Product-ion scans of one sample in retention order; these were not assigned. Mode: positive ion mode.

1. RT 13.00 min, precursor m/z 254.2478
<mz_array>80.947 88.046 96.923 118.063 125.133 138.903 215.956 254.245</mz_array>
<intensity_array>15 11 11 12 18 8 7 100</intensity_array>

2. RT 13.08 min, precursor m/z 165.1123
<mz_array>84.044 124.090 125.080 136.071 148.082 165.110</mz_array>
<intensity_array>7 25 7 6 5 100</intensity_array>

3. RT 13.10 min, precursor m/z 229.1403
<mz_array>91.978 121.972 146.013 147.956 150.065 163.885 163.961 181.976 186.945 229.139</mz_array>
<intensity_array>8 7 8 6 7 7 19 9 8 100</intensity_array>

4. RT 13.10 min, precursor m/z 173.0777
<mz_array>87.043 100.111 131.081 131.931 152.994 155.105 173.077</mz_array>
<intensity_array>13 8 8 6 4 11 100</intensity_array>

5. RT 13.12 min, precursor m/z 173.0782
<mz_array>87.046 136.051 149.942 151.985 173.078</mz_array>
<intensity_array>5 14 19 6 100</intensity_array>

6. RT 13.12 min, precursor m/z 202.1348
<mz_array>80.946 82.945 120.059 135.985 138.952 146.074 159.034 179.977 196.975 202.131</mz_array>
<intensity_array>7 9 25 10 8 5 7 7 9 100</intensity_array>

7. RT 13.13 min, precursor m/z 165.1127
<mz_array>83.061 84.065 109.073 123.067 124.085 125.078 146.094 147.088 148.083 165.110</mz_array>
<intensity_array>14 10 11 9 38 6 8 7 20 100</intensity_array>

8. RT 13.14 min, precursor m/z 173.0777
<mz_array>133.936 173.078</mz_array>
<intensity_array>14 100</intensity_array>

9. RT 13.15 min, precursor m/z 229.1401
<mz_array>80.947 119.975 148.085 162.007 163.953 168.985 186.981 211.122 213.110 229.140</mz_array>
<intensity_array>18 9 10 5 8 8 18 6 7 100</intensity_array>

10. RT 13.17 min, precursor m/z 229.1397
<mz_array>142.987 162.020 163.965 172.096 172.981 186.066 186.980 200.968 212.135 229.142</mz_array>
<intensity_array>9 11 12 12 10 12 11 11 15 100</intensity_array>

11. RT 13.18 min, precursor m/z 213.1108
<mz_array>85.026 119.056 130.086 131.084 135.115 149.941 154.167 170.187 195.130 213.112</mz_array>
<intensity_array>8 6 50 6 7 8 10 12 14 100</intensity_array>

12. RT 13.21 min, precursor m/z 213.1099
<mz_array>130.085 140.888 148.028 167.042 170.185 197.102 213.110</mz_array>
<intensity_array>78 7 10 9 11 7 100</intensity_array>

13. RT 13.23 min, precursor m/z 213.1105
<mz_array>96.922 130.061 130.086 131.085 131.928 145.049 156.078 170.185 195.123 213.111</mz_array>
<intensity_array>9 7 100 18 10 6 7 11 8 91</intensity_array>

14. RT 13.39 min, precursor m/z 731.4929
<mz_array>184.074 663.458 670.608 686.438 687.443 688.439 727.977 728.478 729.461 731.487</mz_array>
<intensity_array>23 5 4 52 100 15 10 6 4 18</intensity_array>

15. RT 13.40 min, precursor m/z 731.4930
<mz_array>184.072 216.924 439.208 495.269 686.441 687.442 688.449 727.966 728.469 731.493</mz_array>
<intensity_array>25 6 8 7 77 100 20 12 8 29</intensity_array>

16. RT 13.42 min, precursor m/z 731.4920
<mz_array>184.077 670.603 671.610 686.436 687.443 688.444 727.974 728.567 728.978 731.493</mz_array>
<intensity_array>20 11 9 54 100 42 24 10 13 58</intensity_array>

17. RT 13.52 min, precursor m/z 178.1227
<mz_array>119.049 133.968 135.928 138.103 153.934 178.120</mz_array>
<intensity_array>28 6 9 11 5 100</intensity_array>

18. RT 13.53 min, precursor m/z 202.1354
<mz_array>80.949 82.948 120.057 121.065 161.970 162.905 174.103 186.110 187.016 202.137</mz_array>
<intensity_array>8 15 100 9 9 8 8 9 8 50</intensity_array>

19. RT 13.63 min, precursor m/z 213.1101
<mz_array>130.086 131.874 158.091 170.191 172.975 173.096 195.130 196.136 199.118 213.110</mz_array>
<intensity_array>100 5 10 12 5 6 7 11 7 55</intensity_array>

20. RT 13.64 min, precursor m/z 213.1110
<mz_array>83.085 130.085 154.089 155.105 167.947 170.194 172.089 195.127 209.198 213.110</mz_array>
<intensity_array>16 81 8 10 10 16 15 14 9 100</intensity_array>

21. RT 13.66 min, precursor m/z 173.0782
<mz_array>115.941 148.978 169.954 173.076</mz_array>
<intensity_array>16 10 9 100</intensity_array>

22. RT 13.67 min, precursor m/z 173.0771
<mz_array>87.045 88.047 109.044 149.938 150.973 173.078</mz_array>
<intensity_array>10 11 18 9 14 100</intensity_array>

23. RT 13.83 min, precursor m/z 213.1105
<mz_array>84.092 97.097 130.086 131.088 132.072 149.942 153.164 170.184 170.961 213.113</mz_array>
<intensity_array>10 9 83 10 10 8 17 20 11 100</intensity_array>

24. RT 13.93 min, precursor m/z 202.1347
<mz_array>82.944 107.083 118.958 120.056 122.050 143.158 146.075 156.986 177.977 202.138</mz_array>
<intensity_array>8 11 9 52 13 10 10 8 10 100</intensity_array>

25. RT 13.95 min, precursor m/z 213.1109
<mz_array>95.047 112.037 130.086 131.030 131.087 154.142 170.191 171.079 213.113</mz_array>
<intensity_array>5 8 100 11 7 10 31 19 96</intensity_array>

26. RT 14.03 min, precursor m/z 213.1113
<mz_array>83.087 98.102 130.086 131.092 145.040 170.193 213.108</mz_array>
<intensity_array>9 8 100 12 6 11 35</intensity_array>

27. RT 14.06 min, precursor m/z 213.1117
<mz_array>100.114 111.044 129.046 130.086 131.925 132.088 170.190 179.060 211.106 213.112</mz_array>
<intensity_array>6 9 5 60 6 7 11 8 6 100</intensity_array>

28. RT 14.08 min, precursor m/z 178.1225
<mz_array>119.050 137.090 137.928 158.966 178.120</mz_array>
<intensity_array>6 6 6 7 100</intensity_array>

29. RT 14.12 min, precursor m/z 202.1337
<mz_array>82.945 115.978 120.057 135.985 141.968 159.972 162.968 177.983 179.979 202.136</mz_array>
<intensity_array>24 16 100 17 9 10 10 20 9 57</intensity_array>

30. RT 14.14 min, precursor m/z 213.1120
<mz_array>84.090 107.061 130.086 131.081 145.031 146.039 153.168 170.189 195.147 213.113</mz_array>
<intensity_array>6 6 63 5 9 6 8 7 4 100</intensity_array>

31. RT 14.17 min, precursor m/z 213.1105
<mz_array>86.092 125.130 130.085 143.061 153.159 171.188 213.112</mz_array>
<intensity_array>6 8 100 7 5 9 96</intensity_array>

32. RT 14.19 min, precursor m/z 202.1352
<mz_array>82.946 120.056 131.973 133.973 133.988 145.071 149.988 177.967 179.975 202.136</mz_array>
<intensity_array>10 97 12 13 11 9 10 11 12 100</intensity_array>

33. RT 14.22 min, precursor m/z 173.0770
<mz_array>87.043 114.053 131.931 156.078 173.076</mz_array>
<intensity_array>5 5 13 5 100</intensity_array>

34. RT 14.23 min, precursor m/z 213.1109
<mz_array>86.093 89.058 130.086 131.089 131.928 153.166 169.084 170.195 171.189 213.113</mz_array>
<intensity_array>8 10 47 14 6 10 7 16 7 100</intensity_array>

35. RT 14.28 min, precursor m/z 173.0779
<mz_array>87.044 148.978 150.942 150.976 173.076</mz_array>
<intensity_array>22 8 9 13 100</intensity_array>

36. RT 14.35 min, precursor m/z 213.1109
<mz_array>84.082 130.086 146.077 153.167 154.170 170.192 174.094 213.111</mz_array>
<intensity_array>7 100 11 6 6 13 5 74</intensity_array>

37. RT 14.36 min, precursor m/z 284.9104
<mz_array>80.946 82.943 90.976 168.038 216.920 242.287 261.892 282.998 283.159 283.288</mz_array>
<intensity_array>54 32 29 21 100 19 17 19 22 17</intensity_array>

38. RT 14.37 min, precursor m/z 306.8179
<mz_array>80.947 90.975 113.132 120.985 138.908 181.005 268.290 305.157 305.207 305.306</mz_array>
<intensity_array>100 21 15 13 32 13 13 79 14 29</intensity_array>

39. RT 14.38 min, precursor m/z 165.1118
<mz_array>80.946 83.059 107.057 117.965 118.968 124.086 134.953 148.086 157.972 165.112</mz_array>
<intensity_array>11 3 5 8 5 29 3 6 4 100</intensity_array>

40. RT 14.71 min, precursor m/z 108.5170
<mz_array>87.003 89.068 96.010 97.007 98.013 105.016 105.110 107.017</mz_array>
<intensity_array>81 13 100 24 94 43 8 20</intensity_array>

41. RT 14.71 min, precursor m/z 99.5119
<mz_array>78.998 87.003 88.004 89.001 90.946 96.010 97.010 98.008</mz_array>
<intensity_array>5 53 35 8 5 39 100 40</intensity_array>

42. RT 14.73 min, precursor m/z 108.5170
<mz_array>77.998 86.007 87.004 88.005 94.916 96.009 96.125 97.009 98.012 98.952</mz_array>
<intensity_array>62 17 100 16 18 100 16 55 91 21</intensity_array>

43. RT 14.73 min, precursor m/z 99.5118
<mz_array>77.999 78.999 87.003 88.004 88.987 89.004 90.948 96.009 97.009 98.007</mz_array>
<intensity_array>12 19 100 54 5 11 7 97 78 22</intensity_array>

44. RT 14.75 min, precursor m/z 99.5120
<mz_array>77.996 79.000 87.004 88.004 88.999 90.946 96.008 97.010 97.997</mz_array>
<intensity_array>8 10 100 65 4 18 83 86 4</intensity_array>

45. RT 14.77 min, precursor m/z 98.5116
<mz_array>77.998 86.006 87.004 87.991 95.012 96.008 97.009</mz_array>
<intensity_array>9 15 100 5 16 63 35</intensity_array>

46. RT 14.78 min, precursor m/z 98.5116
<mz_array>77.998 86.005 87.004 88.006 90.947 96.008 97.009</mz_array>
<intensity_array>14 12 100 8 5 79 28</intensity_array>

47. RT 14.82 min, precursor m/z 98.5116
<mz_array>86.007 87.004 90.947 96.009 97.010</mz_array>
<intensity_array>20 100 10 80 14</intensity_array>

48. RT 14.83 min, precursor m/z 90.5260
<mz_array>77.999 87.004 88.005 88.023</mz_array>
<intensity_array>8 100 5 5</intensity_array>

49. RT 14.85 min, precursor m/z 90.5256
<mz_array>77.999 87.003 88.023</mz_array>
<intensity_array>9 100 5</intensity_array>

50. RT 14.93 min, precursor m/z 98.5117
<mz_array>77.999 86.006 87.004 90.947 95.010 96.009</mz_array>
<intensity_array>10 6 100 4 6 87</intensity_array>

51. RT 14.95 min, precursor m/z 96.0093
<mz_array>76.999 78.001 82.993 86.007 87.004 88.953 90.948 91.949 96.010</mz_array>
<intensity_array>8 11 4 41 100 12 24 4 47</intensity_array>

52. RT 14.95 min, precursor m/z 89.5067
<mz_array>77.998 87.004</mz_array>
<intensity_array>9 100</intensity_array>

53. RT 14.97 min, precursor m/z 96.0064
<mz_array>77.001 77.999 86.006 87.004 90.948 96.009</mz_array>
<intensity_array>8 13 32 100 5 51</intensity_array>

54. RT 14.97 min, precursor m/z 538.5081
<mz_array>329.181 374.329 461.298 466.758 507.503 510.001 519.006 527.003 535.768 538.501</mz_array>
<intensity_array>18 15 15 18 31 100 40 20 16 17</intensity_array>

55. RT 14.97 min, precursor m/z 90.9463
<mz_array>77.998 87.004 90.947</mz_array>
<intensity_array>15 100 16</intensity_array>

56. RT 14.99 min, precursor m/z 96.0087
<mz_array>76.007 77.001 77.998 86.006 87.004 90.948 92.044 94.064 96.009</mz_array>
<intensity_array>5 8 19 47 100 23 4 5 64</intensity_array>

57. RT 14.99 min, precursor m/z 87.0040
<mz_array>77.001 77.999 78.996 82.993 84.959 87.004</mz_array>
<intensity_array>1 11 1 1 9 100</intensity_array>

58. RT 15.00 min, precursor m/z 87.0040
<mz_array>77.002 77.999 82.996 84.959 87.004</mz_array>
<intensity_array>1 10 2 3 100</intensity_array>

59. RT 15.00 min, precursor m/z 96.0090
<mz_array>77.999 86.005 87.005 88.953 90.946 94.064 96.009</mz_array>
<intensity_array>17 29 100 4 7 6 68</intensity_array>

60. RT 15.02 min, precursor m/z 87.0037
<mz_array>74.937 77.000 77.999 79.001 79.940 81.938 81.999 84.959 87.004</mz_array>
<intensity_array>1 1 5 1 1 1 1 5 100</intensity_array>

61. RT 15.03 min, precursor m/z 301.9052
<mz_array>190.879 213.887 226.893 252.909 254.884 260.878 278.888 294.905 295.899 296.899</mz_array>
<intensity_array>16 19 29 22 25 37 75 16 16 100</intensity_array>

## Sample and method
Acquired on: maXis
Run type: blank
Dataset: CalTech murine model autism study
Repository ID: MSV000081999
